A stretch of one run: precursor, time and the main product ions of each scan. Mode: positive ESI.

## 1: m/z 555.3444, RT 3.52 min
Big peaks: 103.0358	133.0840	177.1114	221.1358	274.1789	298.1729	538.3187	538.8269	539.3440	546.8436	547.3448	548.3450	549.3196	549.8213	552.3134	553.2941	555.3503
Mid-size peaks: 107.0670	361.7297	497.2749	521.0767	553.8257

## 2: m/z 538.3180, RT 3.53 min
Big peaks: 133.0845	155.0936	175.0953	177.1122	538.3209
Mid-size peaks: 87.0389	89.0567	89.0684	103.0364	139.0858	145.0902	178.1167	186.1160	194.0435	201.1282	384.1801	393.0785	403.0754	431.1787	498.4846	519.2524	521.2427

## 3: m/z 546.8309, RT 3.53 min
Big peaks: 89.0581	103.0387	117.0921	133.0828	177.1097	235.1141	545.2887
Mid-size peaks: 132.0693	147.0662	184.0960	210.1209	221.1416	228.1193	239.0383	243.1642	265.1562	298.0031	309.1878	386.2068	472.7946	513.2181	527.2873

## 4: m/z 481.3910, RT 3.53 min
Big peaks: 481.3978
Mid-size peaks: 109.0681	120.9540	133.0884	166.0808	168.0650	199.1040	201.1043	243.0966	253.2094	275.7917	281.9807	287.1942	295.1924	307.1694	334.9670	371.2229	386.9916	443.2643	461.0322	462.2640	463.2069

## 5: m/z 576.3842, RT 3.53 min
Big peaks: 89.0590	133.0848	134.0892	177.1133	221.1362	568.8477	569.3550
Mid-size peaks: 117.0886	145.0849	155.0994	178.1158	193.0498	237.0871	243.1495	265.1682	309.1909	524.8118	559.3627	560.3419	569.8502	570.3632	574.3832

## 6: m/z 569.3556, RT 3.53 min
Big peaks: 89.0583	133.0847	177.1117	567.3014
Mid-size peaks: 124.0787	134.0876	175.0972	203.1273	221.1360	232.1303	243.1516	265.1587	283.1750	296.1867	309.1930	384.2232	450.1138	517.3165	560.3356	566.2849	567.8293	569.3480

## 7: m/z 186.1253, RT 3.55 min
Big peaks: 130.1365	145.1027	146.0986	163.1146	181.1242
Mid-size peaks: 80.9446	99.0614
Small peaks: 139.0408

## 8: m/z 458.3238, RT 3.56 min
Big peaks: 89.0604	103.0747	104.0778	228.1228	230.1440	441.2720	441.3123	442.3045	456.2895	458.3291
Mid-size peaks: 147.0939	148.1007	221.1396	226.9338	239.1435	249.1702	297.1624	303.1202	309.1347	361.9844	425.1693	450.7365

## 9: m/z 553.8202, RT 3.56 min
Big peaks: 89.0561	177.1077	297.9586	347.2137	509.2698	551.2972
Mid-size peaks: 103.0357	119.0764	170.1039	219.0140	222.1447	253.1288	263.1577	272.2240	274.9841	309.1810	318.1921	327.2106	407.1761	476.2776	534.2873	552.3071

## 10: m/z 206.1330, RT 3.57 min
Big peaks: 170.1165	188.1268	189.1261

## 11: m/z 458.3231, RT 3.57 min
Big peaks: 155.1009	205.1404	243.1709	379.1369	441.3018	442.3124	458.3238
Mid-size peaks: 101.0553	103.0729	104.0761	147.0947	161.1135	191.1281	193.0591	212.0610	228.2295	244.8267	249.1691	297.1882	304.7894	365.1272	397.1151

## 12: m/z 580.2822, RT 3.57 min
Big peaks: 89.0575	133.0840	221.1368
Mid-size peaks: 102.0648	117.0893	175.0959	177.1101	193.0463	199.1248	233.1314	265.1620	281.1075	309.1855	317.0653	325.1240	371.2217	397.2337	485.2919	543.3307	545.2589	563.2722	576.9288

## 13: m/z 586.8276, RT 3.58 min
Big peaks: 89.0590	133.0861	177.1120	235.1101	239.1457	265.1631	300.1670	496.3345	532.3258	584.3574	585.2592	586.8347
Mid-size peaks: 147.0648	180.1195	214.1785	238.1147	251.1858	298.1686	341.3357	428.0221	502.8102	568.5547

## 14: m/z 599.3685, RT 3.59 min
Big peaks: 87.0440	103.0390	133.0847	146.0967	177.1085	252.1625	259.1566	365.2014	589.8398	590.8796	591.3575	591.8813	599.3747
Mid-size peaks: 113.0565	144.0720	176.0992	184.1058	235.1122	355.2143	388.2584	590.3563	593.8505

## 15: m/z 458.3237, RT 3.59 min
Big peaks: 117.0582	177.1162	270.9811	303.6668	441.3109	442.2997
Mid-size peaks: 131.1034	133.0870	228.1185	249.1709	263.1823	267.1811	277.0995	291.2150	303.2023	365.3293	396.0808	420.2256	423.2026	423.2859	435.1970	456.3102

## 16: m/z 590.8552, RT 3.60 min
Big peaks: 89.0579	103.0354	133.0836	177.1154	221.1429	223.1942	235.1095	265.1677	323.1752	351.0920	573.3563	590.8587
Mid-size peaks: 183.1174	191.0939	191.1296	197.0413	276.1472	411.2282	431.2529	571.2865	589.2865	589.3310

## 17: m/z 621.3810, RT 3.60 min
Big peaks: 133.0843	177.1128	193.0486	221.1368	237.0764	612.8823	621.3903
Mid-size peaks: 89.0587	124.0806	131.0707	155.0967	188.0950	189.0385	265.1623	309.9544	331.9517	607.2914	613.3679	613.4040	613.8736	613.9020	616.3839

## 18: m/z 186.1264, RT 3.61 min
Big peaks: 145.1023	163.1153
Mid-size peaks: 114.9721	127.0892	164.1155	168.0952	169.0102	182.1105
Small peaks: 145.1310

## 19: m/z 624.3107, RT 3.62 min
Big peaks: 89.0563	133.0840	177.1108	193.0464	237.0760	607.2948	621.8913	622.0252
Mid-size peaks: 103.0624	144.0742	155.0934	221.1394	241.1418	276.1343	390.2083	413.9840	609.3428	613.8749	615.3932	621.3915	621.9597	622.3904

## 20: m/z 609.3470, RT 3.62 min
Big peaks: 87.0393	103.0374	131.0680	133.0858	175.0963	193.0530	203.1250	207.1290	219.1184	221.1303	228.1197	235.1093	249.1440	250.1461	257.1065	271.1497	307.1756	310.2020	342.0556	353.2204	539.1200	607.3539

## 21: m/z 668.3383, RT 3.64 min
Big peaks: 193.0487	237.0725
Mid-size peaks: 133.0863	149.0254	177.1138	238.0795	281.1032	325.1282	622.0276	651.3233
Small peaks: 89.0924	194.0567	204.1262	239.0732	265.1611	369.1609	437.2238	457.1877	501.2195	633.3103	652.3265	653.3342

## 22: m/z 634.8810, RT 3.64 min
Big peaks: 89.0572	103.0363	117.0926	133.0811	134.0871	155.0932	177.1089	191.0841	193.0432	208.0918	221.1367	237.0767	239.1409	352.2212	493.1425	529.3308	633.3629
Mid-size peaks: 142.0901	156.0927	175.0915	397.2440	591.3561

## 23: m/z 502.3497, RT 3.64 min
Big peaks: 117.0892	201.1018	206.1403	249.1750	485.3277	486.3394
Mid-size peaks: 101.0576	103.0737	136.1133	159.0954	228.1257	239.1509	247.1242	293.1902	307.2110	377.0193	389.1868	447.1016	453.2934	454.2392	468.2960	478.1973

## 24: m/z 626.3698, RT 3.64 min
Big peaks: 103.0378	104.0398	133.0847	177.1122	221.1358	265.1651
Mid-size peaks: 89.0573	210.1121	219.1248	228.1305	243.1575	269.0151	274.1693	309.1948	328.2018	364.2441	419.1801	464.0987	615.8623	619.8626	624.0347	624.3101

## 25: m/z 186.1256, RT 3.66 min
Big peaks: 145.1075	163.1133	186.1293
Mid-size peaks: 99.0618	101.0360	131.0714	142.0858	143.0871	165.1185	181.1208
Small peaks: 146.1059

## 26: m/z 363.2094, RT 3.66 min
Big peaks: 121.0629	148.0835	172.0762	173.0937	177.0852	199.1069	201.1387	203.0784	213.1210	217.0950	237.1218	265.1383	267.1730	269.2043	285.1506	291.1759	301.1709	322.1139	327.2002	329.1678	345.2054	361.1981

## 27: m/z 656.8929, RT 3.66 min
Big peaks: 89.0587	133.0833	177.1098	199.1207	221.1418	239.1479	265.1581	274.1733	298.1934	309.1956	353.2293	397.2448	655.3546
Mid-size peaks: 104.0439	179.0994	242.2049	243.0803	247.1704	283.1676	323.1381	377.2199	634.8009

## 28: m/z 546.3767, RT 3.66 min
Big peaks: 89.0396	102.0657	105.0709	147.1017	189.1469	237.0797	242.1393	256.1771	267.1789	286.1227	307.1002	420.1719	425.1500	457.1983	471.3157	472.3010	508.8542	529.3632	534.8151	544.3556
Mid-size peaks: 437.7593	541.9717

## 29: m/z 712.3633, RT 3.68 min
Big peaks: 193.0478	237.0753
Mid-size peaks: 107.9746	117.0908	133.0834	149.0220	194.0496	221.1355	325.1302	677.3508	695.3568	696.3367	696.3808	697.3406
Small peaks: 89.0420	281.0973	363.0070	369.1516	459.2916	652.8460	710.2620	710.8522

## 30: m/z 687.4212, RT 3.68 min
Big peaks: 117.0932	133.0874	175.0918	177.1102	221.1409	239.1286	279.8951	353.2220	500.6580	678.9047	679.9240	681.3862	687.4272
Mid-size peaks: 239.1445	245.0833	393.1709	447.2074	499.2440	530.3273	676.8856	679.4176	684.3698

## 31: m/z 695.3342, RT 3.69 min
Big peaks: 193.0464	692.3843	692.8833
Mid-size peaks: 87.0456	89.0779	133.0820	149.0598	177.1088	237.0740	238.0787	304.0349	325.1237	369.1543	373.2032	394.0822	451.2939	472.2556	525.2795	589.2924	647.5538	689.4449	693.3768

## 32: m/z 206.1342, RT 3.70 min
Big peaks: 206.1370
Mid-size peaks: 103.0734	143.1020	170.1187	188.1279

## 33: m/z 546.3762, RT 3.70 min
Big peaks: 177.1082	221.1423	529.3544	530.3578	546.3793
Mid-size peaks: 117.0510	133.0806	146.0952	147.1043	184.0301	196.0791	235.1504	243.1197	255.0455	351.2267	358.1422	409.2698	439.2037	478.2778	478.5747	514.2709	544.3634

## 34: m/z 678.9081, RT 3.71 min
Big peaks: 103.0396	133.0838	175.0930	177.1115	209.1315	217.1612	221.0759	243.1507	265.1684	295.6856	302.3680	317.1717	369.2138	384.2415	412.2398	421.2459	441.7773	464.2876	542.4626	623.3642	670.8974	676.4050

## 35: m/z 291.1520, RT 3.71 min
Big peaks: 145.1012	159.1144	170.1075	171.1113	183.1119	187.0966	213.1269	227.1426	231.1407	245.1485	255.1353	262.0870	272.1545	291.1556
Mid-size peaks: 157.0638	179.0683	184.1274	187.1469	195.1017	199.1503	289.1285

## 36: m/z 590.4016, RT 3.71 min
Big peaks: 89.0577	98.0159	103.0698	129.0539	159.0989	175.0998	226.1084	247.2020	276.1324	278.1216	351.1776	358.0417	383.2174	387.1833	416.9636	549.9023	570.3073	571.3226	573.3795	583.6716	588.3192	588.3757

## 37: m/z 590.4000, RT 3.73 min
Big peaks: 573.3785	590.4060
Mid-size peaks: 87.0382	133.0831	147.1014	147.1278	165.0535	191.1311	204.1298	205.1422	221.1411	235.1487	239.0870	249.1632	249.2009	293.1066	293.1987	350.2237	374.9797	544.3364	574.3854	587.3369

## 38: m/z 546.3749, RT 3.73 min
Big peaks: 89.0490	117.0890	130.0420	133.0857	152.0704	169.0883	194.1375	239.1612	241.1899	267.1745	293.1968	323.2195	325.2278	343.1708	354.2215	397.1554	423.3029	488.1890	525.3174	525.9854	529.3540	544.3873

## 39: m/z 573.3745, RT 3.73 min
Big peaks: 103.0419	117.0893	147.0771	147.0972	159.1593	161.1143	191.1294	205.1420	226.0991	229.1303	235.1684	249.1737	263.1589	277.0890	281.1326	302.0411	448.2959	478.2335	513.2496	537.2220	538.1681	573.3700

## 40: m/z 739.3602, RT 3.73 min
Big peaks: 133.0857	177.1129	193.0471	237.0779	265.1608	736.4154	736.9189
Mid-size peaks: 221.1452	241.1370	249.1659	267.0125	375.1177	383.8879	387.1578	461.2525	463.2473	490.2731	591.3731	695.9598	736.7778	737.4790	737.7025

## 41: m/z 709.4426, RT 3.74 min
Big peaks: 89.0485	133.0856	177.1073	181.1155	228.1217	237.0769	325.1252	586.9225	678.8964	709.4511
Mid-size peaks: 147.0622	176.0999	247.1086	355.1771	370.1715	390.2181	602.5834	662.9021	664.4002	684.9406	695.5952	706.4336

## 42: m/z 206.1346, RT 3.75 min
Big peaks: 206.1377
Mid-size peaks: 170.1158	188.1236
Small peaks: 76.0727	85.0621	102.0512	122.0340	159.0094	165.0539	187.1335

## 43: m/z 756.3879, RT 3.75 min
Big peaks: 89.0578	193.0474	237.0749	281.0971	753.4713	754.4794
Mid-size peaks: 238.0736	274.1082	325.1527	334.8833	428.2142	445.2300	452.2248	572.8477	589.2991	624.3261	726.3907	735.3538	739.3737	745.5179	753.9614	754.3939

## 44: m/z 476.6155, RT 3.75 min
Big peaks: 89.0581	113.0557	124.0799	133.0831	177.1100	178.1122	221.1380	291.1231	342.1789	453.1799
Mid-size peaks: 88.0479	132.0676	199.1258	225.0811	235.1205	243.1501	258.0530	265.1601	366.9868	374.8081	401.0832	421.1165

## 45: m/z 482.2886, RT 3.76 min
Big peaks: 89.0573	102.0649	133.0838	177.1104	201.1718	217.1055	221.1352	235.0645	265.1661	385.1006	450.8026	473.2887
Mid-size peaks: 90.0650	103.0707	161.1154	175.0924	245.1391	283.1833	309.1682	313.1711	353.2206	478.2262

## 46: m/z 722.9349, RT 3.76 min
Big peaks: 89.0602	101.0645	133.0831	292.1684	415.2590	557.9669	586.2885	590.8695	654.3907	721.4012
Mid-size peaks: 228.1391	243.1560	295.0915	309.2032	369.1595	389.1950	466.2409	593.3573	596.3782	600.6666	670.2448	707.3394

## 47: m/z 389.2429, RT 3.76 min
Big peaks: 131.0492	133.0819	149.0230	155.0673	177.1210	191.1310	193.0506	210.1136	233.0709	271.1137	284.9607	310.8791	337.1695	354.1714	382.7307	387.1828

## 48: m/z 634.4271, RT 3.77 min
Big peaks: 86.0950	90.0606	103.0352	133.0834	147.1019	177.1095	178.1096	191.1241	225.0439	226.0708	231.0643	232.1252	257.1339	305.0141	395.2570	457.7209	495.1655	512.9855	522.2363	568.8423	626.3196	632.4147

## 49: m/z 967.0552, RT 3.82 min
Big peaks: 922.0095	923.0074
Mid-size peaks: 789.9791	924.0383
Small peaks: 272.1296	291.1529	321.9316	413.2149	415.9696	460.9988	501.3166	507.1480	565.9650	677.9740	700.4185	718.8752	790.3731	791.0000	863.1010	887.3201	904.2982	943.1691

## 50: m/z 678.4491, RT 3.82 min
Big peaks: 113.0550	133.0885	147.1046	187.0638	251.1389	263.1480	280.0378	316.0614	344.0481	352.2286	386.9082	451.1984	456.8902	494.2039	530.2510	564.6760	566.8254	644.8745	658.2601	661.5092	671.6288	676.4425

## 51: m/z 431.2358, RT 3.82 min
Big peaks: 124.0778	133.0810	193.0488	228.1134
Mid-size peaks: 97.0653	134.0823	140.0654	149.0262	161.1139	179.1384	226.1132	226.1569	229.1268	240.1069	317.1734	321.1404	327.1996	395.0630	413.2879	423.2320	429.1498	429.2568

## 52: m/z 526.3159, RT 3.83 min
Big peaks: 89.0519	101.0570	117.0880	133.0851	168.1033	177.1098	207.1341	221.1365	309.1861
Mid-size peaks: 131.0768	149.1064	178.1076	219.1264	243.1462	287.1753	299.1945	321.1964	411.2269	465.0326	474.7942	493.8416	517.9669

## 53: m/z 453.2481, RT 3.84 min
Big peaks: 193.0492
Mid-size peaks: 101.0950	133.0845	177.1174	187.0770	237.0750	444.7472	447.2260
Small peaks: 197.0978	219.1556	222.1359	225.0211	228.1245	233.0816	238.0768	286.0321	311.1273	323.2171	325.1298	347.1540	352.6765	375.2095

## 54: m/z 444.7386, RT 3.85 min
Big peaks: 193.0482	237.0780	364.7132
Mid-size peaks: 85.0604	149.0199	151.0897	153.0892	176.1187	177.1088	194.0501	212.1307	221.1368	221.1667	239.0802	265.1420	298.0822	299.0995	323.2383	327.9047	411.1841	419.9183	425.2745

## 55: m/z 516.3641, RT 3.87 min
Big peaks: 99.0419	133.0833	157.0777	189.1109	189.1640	191.1227	205.1405	206.1491	219.1610	228.1163	249.1546	278.2101	289.0848	307.2083	308.2132	333.1104	336.2400	346.1783	389.0909	469.3148	499.3466	514.3651

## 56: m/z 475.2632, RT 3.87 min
Big peaks: 193.0462	237.0751
Mid-size peaks: 89.0675	103.0403	133.0933	142.9341	150.0266	177.1103	192.8671	194.0500	195.0576	276.1387	315.1451	325.1330	328.1509	399.1739	458.2124	459.2104	460.2200	466.7422	469.2339	472.2494

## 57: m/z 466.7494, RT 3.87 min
Big peaks: 193.0480	237.0720
Mid-size peaks: 87.0423	105.0711	133.1086	150.0270	177.0515	177.1143	189.1129	195.0538	207.1264	233.0484	237.1112	261.1435	300.0680	325.1237	326.1354	397.2444	407.1143	419.1758	465.1945	465.2211

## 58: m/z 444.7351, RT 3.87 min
Big peaks: 89.0594	133.0850	146.0900	177.1066	193.0490	193.1000	237.0768	309.1887	438.7416	443.1984
Mid-size peaks: 101.0570	147.0958	166.0880	175.0977	189.0955	190.0391	195.0972	202.0929	219.1287	252.1894	283.0777	367.0307

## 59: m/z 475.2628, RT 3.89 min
Big peaks: 89.0555	133.0854	193.0518	237.0692	238.0808	243.1494
Mid-size peaks: 113.0572	194.0571	211.1436	221.1381	226.0959	277.2055	303.0745	315.1246	325.1287	350.1571	368.2167	429.2694	435.2202	436.2498	451.1390	473.2396

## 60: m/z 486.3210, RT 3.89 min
Big peaks: 193.0494
Mid-size peaks: 101.0592	102.0607	124.0793	133.0803	145.0874	149.0298	177.1096	187.0495	226.0715	237.0780	237.1193	238.0736	249.1086	251.1717	325.2093	423.1353	431.2476	469.2969	470.3158	476.7307	486.3241

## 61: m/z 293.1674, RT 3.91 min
Big peaks: 247.1667	248.1714
Mid-size peaks: 107.0678	107.0846	163.1071	168.0916	171.1138	187.1109	211.1453	217.1163	229.1572	230.1546	249.1432	249.1810	275.1676	276.1613	288.1905	289.1961
Small peaks: 201.1610	271.0231	289.3162	291.1394

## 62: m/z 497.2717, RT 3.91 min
Big peaks: 193.0493	237.0747
Mid-size peaks: 87.0419	89.0592	133.0902	149.0164	178.1120	188.0939	266.0471	273.1036	281.1031	309.1980	321.9267	322.3377	348.2125	411.2615	418.2577	441.1455	489.2754	491.7353	492.3066	495.7415

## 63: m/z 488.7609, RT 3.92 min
Big peaks: 133.0800	193.0494	237.0764
Mid-size peaks: 89.0589	113.0575	115.0206	125.0963	174.0622	177.1158	194.0499	219.1170	224.1062	233.0702	280.1623	283.1759	327.1937	367.7040	369.1530	370.1502	399.1229	461.2459	471.2515

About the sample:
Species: Homo sapiens
Mass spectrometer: maXis
Study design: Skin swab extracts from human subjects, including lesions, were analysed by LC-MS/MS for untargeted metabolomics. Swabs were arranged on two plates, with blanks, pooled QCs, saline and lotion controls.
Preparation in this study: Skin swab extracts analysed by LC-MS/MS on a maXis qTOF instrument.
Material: skin swab extract
Data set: skin swabs
Keywords: skin swabs, lesions
